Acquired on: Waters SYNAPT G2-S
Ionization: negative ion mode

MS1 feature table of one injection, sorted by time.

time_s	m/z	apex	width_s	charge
689	722.786	2.6e2	28	-
689	822.718	2.6e2	56	-
689	757.826	2.4e2	108	-
689	186.114	2.0e2	33	-
689	166.955	1.8e2	20	-
689	167.033	1.7e2	68	-
689	821.724	1.6e2	28	-
689	264.854	1.5e2	36	-
692	490.810	3.4e2	48	-
692	426.833	3.1e2	96	-
692	569.836	2.6e2	45	-
692	816.702	1.3e2	28	-
697	600.779	3.8e2	43	-
697	502.844	3.4e2	20	-
697	680.793	3.2e2	36	-
697	353.200	2.7e2	53	-
697	553.856	2.7e2	81	-
697	192.973	2.1e2	51	-
697	179.055	1.9e2	60	-
701	410.859	3.4e2	76	-
701	554.852	3.3e2	36	-
701	670.755	1.2e2	28	-
705	157.012	6.8e2	76	-
705	364.864	4.2e2	28	-
705	228.884	2.5e2	64	-
705	246.039	2.5e2	51	-
705	340.863	2.3e2	36	-
705	758.817	2.1e2	104	-
705	492.809	1.9e2	49	-
705	578.783	1.5e2	28	-
705	772.725	1.2e2	28	-
709	722.775	4.0e2	16	-
709	333.927	3.0e2	88	-
709	842.789	2.8e2	60	-
709	768.701	2.7e2	121	-
709	594.750	2.1e2	32	-
709	212.003	2.0e2	33	-
709	840.726	2.0e2	56	-
709	233.971	1.9e2	28	-
709	826.805	1.9e2	45	-
709	202.881	1.6e2	32	-
714	358.844	3.7e2	71	-
714	637.827	3.3e2	28	-
714	796.716	2.2e2	32	-
714	165.041	1.7e2	80	-
717	736.756	5.7e2	43	-
717	486.871	4.5e2	36	-
717	740.852	4.3e2	51	-
717	612.812	4.1e2	116	-
717	706.799	4.0e2	36	-
717	574.773	4.0e2	51	-
717	638.822	2.8e2	25	-
717	134.865	2.4e2	80	-
717	364.873	2.4e2	56	-
717	740.754	1.6e2	36	-
717	366.873	1.6e2	40	-
717	674.855	1.5e2	56	-
721	774.792	5.4e2	48	-
721	848.728	4.0e2	28	-
721	646.763	1.9e2	33	-
721	294.181	1.6e2	41	-
725	558.795	4.2e2	16	-
725	594.837	3.3e2	28	-
725	832.749	3.2e2	43	-
725	339.184	3.2e2	23	-
725	728.718	3.0e2	40	-
725	794.712	2.9e2	141	-
725	128.036	2.9e2	76	-
725	196.024	2.6e2	73	-
725	642.755	2.6e2	23	-
725	684.749	2.3e2	40	-
725	213.038	2.1e2	32	-
725	449.221	1.6e2	20	-
729	381.231	1.3e3	36	1
729	778.739	4.7e2	121	-
729	814.685	3.6e2	73	-
729	798.720	2.6e2	64	-
729	724.871	2.6e2	32	-
729	184.864	2.1e2	35	-
729	265.938	2.0e2	68	-
734	209.079	7.2e2	20	-
734	383.190	3.0e2	71	-
734	773.790	2.6e2	84	-
734	146.922	2.4e2	48	-
734	376.947	2.1e2	64	-
737	364.859	4.3e2	73	-
737	600.769	3.3e2	71	-
737	132.868	3.0e2	84	-
737	806.624	2.6e2	63	-
737	233.973	2.5e2	93	-
737	684.730	2.4e2	21	-
742	448.823	4.5e2	64	-
742	121.030	4.5e2	49	-
742	846.721	4.3e2	60	-
742	516.827	2.7e2	23	-
742	782.743	2.7e2	104	-
742	763.574	2.5e2	65	-
742	341.001	1.9e2	33	-
745	432.857	7.8e2	53	-
745	128.960	5.9e2	65	-
745	668.770	4.7e2	32	-
745	389.161	4.3e2	23	-
745	600.779	4.0e2	28	-
745	469.899	3.6e2	56	-
745	794.700	3.4e2	36	-
745	730.820	3.3e2	45	-
745	418.880	3.0e2	109	-
745	737.593	3.0e2	28	-
745	726.717	2.8e2	41	-
745	532.797	2.4e2	41	-
745	596.883	2.3e2	76	-
745	512.923	2.2e2	124	-
745	763.762	2.1e2	32	-
745	172.957	2.1e2	23	-
745	340.204	1.7e2	49	-
749	348.884	5.4e2	56	-
749	187.097	4.3e2	73	-
749	225.000	3.1e2	85	-
749	195.064	2.6e2	36	-
749	238.814	2.3e2	53	-
749	662.743	2.1e2	48	-
749	806.787	2.0e2	25	-
749	821.716	1.9e2	16	-
749	342.868	1.8e2	28	-
749	792.754	1.8e2	23	-
754	490.814	6.2e2	40	-
754	516.808	5.0e2	43	-
754	638.817	4.3e2	36	-
754	360.973	4.0e2	108	-
754	586.808	3.1e2	40	-
757	560.801	3.8e2	53	-
757	804.724	2.9e2	41	-
757	239.069	2.6e2	57	-
757	409.312	2.2e2	48	-
757	144.045	2.0e2	50	-
757	506.788	1.4e2	33	-
762	137.892	2.5e2	133	-
762	374.817	2.2e2	49	-
765	485.875	3.8e2	35	-
765	796.709	2.7e2	50	-
765	237.035	2.5e2	28	-
765	353.199	2.4e2	36	-
765	308.959	2.1e2	23	-
765	664.826	2.1e2	104	-
770	479.080	4.1e2	45	-
773	805.621	4.1e2	76	-
773	132.900	3.5e2	68	-
773	502.837	2.9e2	84	-
773	281.924	2.6e2	23	-
773	752.737	2.3e2	28	-
773	180.924	2.2e2	41	-
777	135.895	7.2e2	93	-
777	395.129	7.0e2	33	-
777	369.126	5.6e2	28	-
777	250.145	3.1e2	28	-
777	644.763	3.0e2	113	-
777	213.039	2.3e2	53	-
777	244.975	2.0e2	36	-
785	183.012	1.5e3	32	-
785	432.853	1.3e3	33	-
785	485.883	5.3e2	25	-
785	138.020	3.3e2	121	-
785	495.056	2.7e2	23	-
790	321.210	1.3e3	33	-
790	515.130	8.1e2	40	1
790	377.160	5.3e2	17	-
790	237.946	4.5e2	28	-
790	337.203	3.4e2	25	-
790	615.063	3.1e2	33	-
793	804.738	1.4e3	17	-
793	710.750	1.0e3	17	-
793	447.142	8.9e2	40	-
793	425.258	8.6e2	25	-
793	531.103	8.3e2	28	-
793	848.724	8.1e2	20	-
793	570.830	7.4e2	25	-
793	516.815	7.3e2	21	-
793	820.713	7.2e2	17	-
793	280.908	6.9e2	88	-
793	333.938	6.3e2	25	-
793	599.091	5.9e2	40	-
793	265.950	5.8e2	20	-
793	752.728	5.7e2	45	1
793	125.929	5.4e2	20	-
793	254.906	5.0e2	117	-
793	819.024	4.5e2	17	-
793	350.895	4.5e2	33	-
793	735.067	4.4e2	32	-
793	197.964	4.4e2	20	-
793	349.912	3.9e2	20	-
793	417.899	3.8e2	45	-
793	502.842	3.6e2	20	-
793	835.762	3.4e2	37	-
793	401.925	3.3e2	25	-
793	751.039	3.0e2	28	-
798	129.976	1.3e3	53	-
798	584.802	1.2e3	77	1
798	846.724	1.0e3	17	-
798	705.812	9.7e2	17	-
798	778.735	9.6e2	12	-
798	806.786	8.7e2	12	-
798	544.826	8.5e2	12	-
798	553.860	8.0e2	17	-
798	406.853	7.5e2	12	-
798	351.221	7.0e2	20	-
798	196.947	7.0e2	76	-
798	806.739	6.5e2	28	-
798	642.762	6.4e2	12	-
798	583.118	5.9e2	20	-
798	712.749	5.6e2	28	-
798	418.883	5.5e2	28	-
798	780.735	5.0e2	20	-
798	673.865	4.9e2	25	-
798	353.200	3.4e2	29	-
805	114.989	1.1e3	17	-
810	231.931	1.4e3	17	-
810	149.995	1.3e3	42	-
810	235.909	5.2e2	21	-
814	164.927	1.3e3	21	-
814	114.934	1.3e3	20	-
814	184.877	1.1e3	20	-
814	156.895	8.6e2	20	-
819	134.866	7.9e2	28	-
819	224.061	6.4e2	20	-
819	265.827	6.1e2	28	-
819	240.911	6.1e2	44	-
819	132.868	5.5e2	37	-
819	258.916	3.1e2	51	-
822	307.856	1.5e3	28	-
822	194.906	1.4e3	53	-
822	167.918	1.1e3	76	-
822	150.915	1.0e3	41	-
822	261.850	7.9e2	36	-
822	263.865	7.6e2	32	-
822	102.949	7.2e2	41	-
822	173.871	6.7e2	33	-
822	229.874	5.8e2	36	-
822	166.911	5.8e2	64	-
822	329.838	5.8e2	23	-
822	605.758	5.0e2	41	-
822	217.862	4.3e2	33	-
822	148.900	3.8e2	44	-
822	231.871	3.5e2	48	-
822	311.833	3.4e2	51	-
822	407.811	3.0e2	36	-
822	340.834	2.8e2	48	-
822	180.923	2.3e2	44	-
822	199.942	1.9e2	41	-
822	397.826	1.3e2	44	-
827	163.941	1.0e3	40	-
827	294.830	8.4e2	40	-
827	482.812	7.6e2	23	-
827	218.869	7.3e2	40	-
827	418.845	7.0e2	36	-
827	395.781	6.9e2	23	-
827	225.898	6.6e2	28	-
827	233.931	6.3e2	32	-
827	359.872	6.0e2	36	-
827	290.886	5.6e2	28	-
827	285.909	5.5e2	31	-
827	537.774	5.5e2	20	-
827	241.901	5.2e2	48	-
827	391.843	5.1e2	49	-
827	279.856	4.4e2	36	-
827	342.825	4.2e2	20	-
827	196.916	3.9e2	28	-
827	388.802	3.7e2	28	-
827	260.863	3.6e2	28	-
827	245.897	3.5e2	25	-
827	205.933	3.1e2	28	-
827	137.899	3.0e2	33	-
827	152.923	3.0e2	64	-
827	524.741	3.0e2	23	-
827	190.874	3.0e2	52	-
827	395.864	2.9e2	28	-
827	392.846	2.9e2	20	-
827	550.799	2.9e2	51	-
827	162.933	2.9e2	20	-
827	378.778	2.8e2	41	-
827	250.840	2.6e2	59	-
827	531.758	2.6e2	33	-
827	498.784	2.4e2	31	-
827	637.729	2.4e2	56	-
827	438.784	2.2e2	36	-
827	445.829	2.2e2	20	-
827	502.796	2.0e2	16	-
827	174.879	1.9e2	28	-
830	365.886	1.3e3	56	1
830	492.804	1.3e3	36	1
830	240.906	1.3e3	25	-
830	488.828	1.3e3	36	1
830	350.857	1.0e3	28	-
830	135.902	1.0e3	32	-
830	143.935	8.4e2	56	-
830	427.858	7.1e2	56	-
830	463.769	5.5e2	20	-
830	206.973	5.4e2	44	-
830	191.934	5.0e2	20	-
830	346.841	5.0e2	40	-
830	443.830	5.0e2	20	-
830	469.780	5.0e2	20	-
830	618.784	4.7e2	43	-
830	495.742	4.2e2	51	-
830	247.894	4.1e2	28	-
830	496.779	3.6e2	23	-
830	560.791	3.3e2	31	-
830	422.821	3.1e2	25	-
830	624.801	2.9e2	40	-
830	377.844	2.9e2	28	-
830	673.742	2.9e2	23	-
830	197.904	2.8e2	28	-
830	279.864	2.7e2	44	-
830	413.835	2.3e2	36	-
830	660.716	2.3e2	25	-
830	441.787	1.5e2	20	-
834	335.890	7.7e2	23	-
834	278.853	6.7e2	33	-
834	576.759	5.1e2	16	-
834	241.883	4.9e2	36	-
834	410.813	4.4e2	23	-
834	354.835	4.4e2	36	-
834	196.912	4.3e2	51	-
834	478.772	3.9e2	48	-
834	375.843	3.6e2	20	-
834	289.936	3.1e2	36	-
834	437.850	3.1e2	59	-
834	208.934	2.1e2	20	-
834	659.713	2.1e2	28	-
838	271.875	8.9e2	43	-
838	211.908	8.3e2	56	-
838	556.816	7.6e2	40	-
838	582.773	3.9e2	28	-
838	308.861	3.7e2	23	-
838	456.791	3.6e2	28	-
838	514.890	2.4e2	68	-
838	591.725	2.2e2	20	-
838	508.775	2.0e2	56	-
838	686.772	1.9e2	52	-
842	428.793	4.7e2	33	-
842	149.928	3.5e2	43	-
842	495.735	3.5e2	28	-
842	491.803	3.4e2	31	-
842	392.780	2.3e2	51	-
842	381.836	1.9e2	40	-
847	307.891	4.7e2	43	-
850	459.829	6.2e2	40	-
850	330.842	2.7e2	36	-
850	227.885	2.7e2	48	-
850	411.788	1.8e2	36	-
850	273.862	1.8e2	36	-
855	533.834	4.4e2	68	-
855	408.849	2.3e2	40	-
855	379.819	2.2e2	40	-
855	322.911	1.8e2	23	-
855	565.807	1.8e2	25	-
858	506.773	2.9e2	36	-
858	520.910	2.8e2	24	-
858	244.880	2.7e2	41	-
858	576.752	2.1e2	31	-
858	376.877	1.9e2	48	-
858	643.849	1.7e2	33	-
858	449.820	1.5e2	28	-
866	118.966	1.2e2	16	-
870	304.910	5.4e2	39	-
870	507.805	3.4e2	56	-
870	377.857	2.3e2	23	-
883	244.887	1.5e2	20	-
